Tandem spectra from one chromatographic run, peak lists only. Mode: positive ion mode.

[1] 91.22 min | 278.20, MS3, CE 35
91.084 14
121.264 29
134.177 12
135.039 29
136.078 46
147.260 17
149.155 25
163.095 26
171.906 13
175.958 26
185.917 17
192.127 11
196.021 16
208.097 21
210.232 21
216.417 13
221.132 25
222.034 52
232.013 42
236.125 31
242.245 79
260.248 100

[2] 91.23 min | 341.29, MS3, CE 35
109.151 23
120.827 11
128.946 10
135.117 83
149.119 100
157.890 41
159.165 12
172.955 63
181.165 13
187.230 64
191.117 40
205.315 17
229.304 32
233.115 40
243.196 42
247.162 25
251.115 73
269.248 27
285.486 18
299.297 31
303.583 37
323.421 61

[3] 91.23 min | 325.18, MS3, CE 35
154.839 5
171.002 13
185.042 7
199.143 5
213.228 4
243.008 4
247.275 32
249.329 9
289.086 7
297.410 5
307.309 100

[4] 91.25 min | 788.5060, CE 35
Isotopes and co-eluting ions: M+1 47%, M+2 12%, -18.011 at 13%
603.569 7
611.705 6
612.373 7
629.419 5
630.476 11
652.404 5
675.441 6
726.686 5
734.510 15
751.863 15
752.510 33
768.856 8
770.387 100
771.402 5

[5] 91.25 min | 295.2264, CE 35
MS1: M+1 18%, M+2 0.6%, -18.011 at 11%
221.203 5
239.225 8
279.189 100

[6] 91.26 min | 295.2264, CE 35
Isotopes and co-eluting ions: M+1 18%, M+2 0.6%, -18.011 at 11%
278.133 100

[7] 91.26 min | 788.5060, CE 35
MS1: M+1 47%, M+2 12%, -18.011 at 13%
242.988 8
270.297 8
367.237 6
522.742 6
534.380 5
603.822 14
604.714 17
611.785 11
627.627 11
630.150 8
631.284 9
683.736 7
691.657 7
709.651 5
715.512 6
727.374 6
735.364 16
743.542 7
753.310 76
769.493 9
770.735 41
771.481 100

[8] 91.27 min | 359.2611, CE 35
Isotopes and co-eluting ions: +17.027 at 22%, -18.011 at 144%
251.254 33
265.275 15
323.388 5
341.274 100

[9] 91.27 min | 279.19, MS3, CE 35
80.753 8
98.823 8
108.669 11
124.943 16
127.037 13
147.127 14
149.176 19
161.120 8
163.241 9
169.049 24
175.175 10
177.279 19
190.216 8
201.070 12
203.123 18
217.184 8
219.285 7
221.175 47
236.231 16
237.286 20
243.333 14
261.341 100

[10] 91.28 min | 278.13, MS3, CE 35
134.986 21
149.150 50
150.216 40
159.838 17
162.235 24
163.009 17
163.960 62
174.163 26
176.103 34
178.250 14
179.122 27
182.235 15
200.017 22
204.194 19
207.193 16
208.164 48
221.291 15
222.101 20
231.720 29
236.322 14
242.342 46
260.105 100

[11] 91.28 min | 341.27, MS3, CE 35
106.959 15
119.132 8
121.095 18
132.767 10
135.117 27
149.312 15
159.170 18
162.934 9
165.029 10
173.063 23
175.067 13
177.240 8
187.118 24
231.150 20
233.266 76
247.342 20
251.297 80
268.937 9
272.898 11
298.992 11
313.222 9
323.279 100

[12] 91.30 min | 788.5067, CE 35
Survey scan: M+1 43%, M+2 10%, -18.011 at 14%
489.333 5
497.484 7
506.392 4
602.863 7
603.684 11
612.491 11
629.673 10
630.283 16
647.507 7
652.423 10
670.547 15
690.620 6
734.533 9
752.432 35
769.775 48
770.379 100
771.247 10

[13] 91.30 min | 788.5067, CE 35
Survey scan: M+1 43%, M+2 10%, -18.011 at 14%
374.107 12
430.937 8
476.576 8
547.567 10
557.236 8
611.268 20
613.513 18
630.743 7
647.805 14
648.482 9
653.107 23
653.734 9
655.771 13
688.387 8
716.856 13
734.598 12
742.841 13
751.262 17
752.323 46
753.103 41
753.917 26
771.236 100

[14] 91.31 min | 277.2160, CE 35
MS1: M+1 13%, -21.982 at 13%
93.114 7
118.973 7
120.981 6
135.084 9
149.045 51
153.087 8
157.154 8
161.129 27
163.140 44
173.161 6
175.128 18
176.938 8
185.152 8
189.128 15
195.134 9
207.122 24
212.963 7
217.193 14
221.140 37
231.238 19
241.196 45
259.180 100

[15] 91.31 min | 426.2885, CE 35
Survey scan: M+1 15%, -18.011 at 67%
170.123 6
184.095 6
201.175 6
203.030 6
229.795 9
248.155 6
261.107 7
267.228 6
295.034 9
301.283 10
302.240 6
336.409 21
341.418 5
366.252 13
367.697 12
390.255 16
391.024 10
395.374 8
404.793 5
408.198 100
409.056 33
413.953 7

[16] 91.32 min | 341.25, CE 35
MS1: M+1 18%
301.133 5
307.297 6
325.270 100

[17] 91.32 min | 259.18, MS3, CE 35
133.157 12
143.032 4
149.144 6
159.028 11
161.099 6
171.195 4
173.206 5
175.123 19
185.309 10
189.037 12
203.054 5
217.329 9
230.937 12
241.258 100

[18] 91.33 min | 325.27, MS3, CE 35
121.155 9
125.020 8
152.961 12
155.041 9
163.114 5
164.883 8
184.075 20
185.360 24
195.202 8
247.288 68
249.113 6
279.314 11
297.049 7
307.280 100

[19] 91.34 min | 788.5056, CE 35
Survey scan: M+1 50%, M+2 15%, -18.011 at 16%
375.174 4
418.259 5
489.395 12
506.480 6
530.325 9
532.515 9
603.594 5
612.253 23
614.501 5
619.952 4
628.646 7
629.628 11
630.355 29
646.633 10
652.340 9
668.480 7
670.112 7
752.455 59
769.298 24
770.405 100
771.248 9

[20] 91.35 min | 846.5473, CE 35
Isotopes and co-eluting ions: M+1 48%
360.226 7
450.247 5
535.740 6
551.508 12
566.297 8
606.473 27
646.522 32
706.713 6
711.577 7
728.599 23
746.410 100
774.539 4
810.523 28
828.548 57

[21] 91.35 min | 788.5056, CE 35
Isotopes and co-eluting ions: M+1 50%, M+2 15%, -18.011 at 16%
490.430 12
597.246 5
601.440 7
603.620 5
611.917 7
613.589 4
617.673 5
627.749 11
629.692 4
631.349 35
643.457 5
646.634 11
699.788 6
701.506 9
702.961 5
715.811 6
728.394 8
735.678 6
753.102 39
770.267 39
771.354 100
772.661 14

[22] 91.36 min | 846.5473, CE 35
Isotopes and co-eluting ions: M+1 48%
591.686 4
607.814 5
608.485 5
646.713 4
690.389 57
727.062 9
729.534 10
730.397 38
747.103 6
747.918 5
748.612 16
794.397 19
812.567 48
830.127 24
830.760 100

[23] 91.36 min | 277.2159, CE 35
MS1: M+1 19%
106.991 10
120.959 15
147.100 18
149.049 55
161.127 24
163.129 39
171.204 11
175.112 28
177.088 18
179.155 12
185.078 18
189.068 11
195.081 15
199.220 16
203.109 9
207.140 34
217.172 24
221.151 38
231.070 29
235.163 41
241.153 91
259.195 100

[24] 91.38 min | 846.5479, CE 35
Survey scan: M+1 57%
606.463 19
641.554 5
646.453 33
728.523 48
746.447 100
810.689 4
825.330 5
828.471 53

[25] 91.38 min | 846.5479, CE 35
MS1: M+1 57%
353.397 9
374.769 6
535.819 6
537.592 8
552.576 11
648.616 16
672.278 7
690.587 37
727.516 8
730.514 15
748.534 17
811.974 18
812.618 33
830.442 100
831.256 74

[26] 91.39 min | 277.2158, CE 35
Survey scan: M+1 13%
93.007 15
121.127 24
135.065 45
147.153 19
149.040 53
159.081 13
161.111 28
163.127 26
171.084 29
173.080 18
175.109 15
185.206 22
189.037 16
193.086 17
195.163 29
207.184 39
217.220 16
221.083 61
231.162 55
235.233 46
241.129 72
259.223 100

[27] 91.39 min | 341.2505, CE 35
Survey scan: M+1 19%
305.341 4
323.235 100

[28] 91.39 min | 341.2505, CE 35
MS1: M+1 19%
325.315 100

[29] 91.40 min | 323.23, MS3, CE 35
118.882 5
134.221 5
137.070 6
154.974 27
157.043 9
169.063 100
181.152 8
183.116 68
197.191 20
203.234 7
205.164 9
217.368 5
219.316 8
239.204 5
245.344 25
247.145 23
265.284 15
279.195 7
281.309 4
287.319 11
295.328 44
305.297 97

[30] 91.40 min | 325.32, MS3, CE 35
142.853 5
156.994 5
170.953 5
185.019 5
247.128 16
289.326 10
297.325 5
307.176 100

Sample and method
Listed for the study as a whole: food metagenome, blank sample
Instrument: LTQ-FT (Thermo Fisher Scientific)
Sample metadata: organism: food metagenome; food: Tofu
Study: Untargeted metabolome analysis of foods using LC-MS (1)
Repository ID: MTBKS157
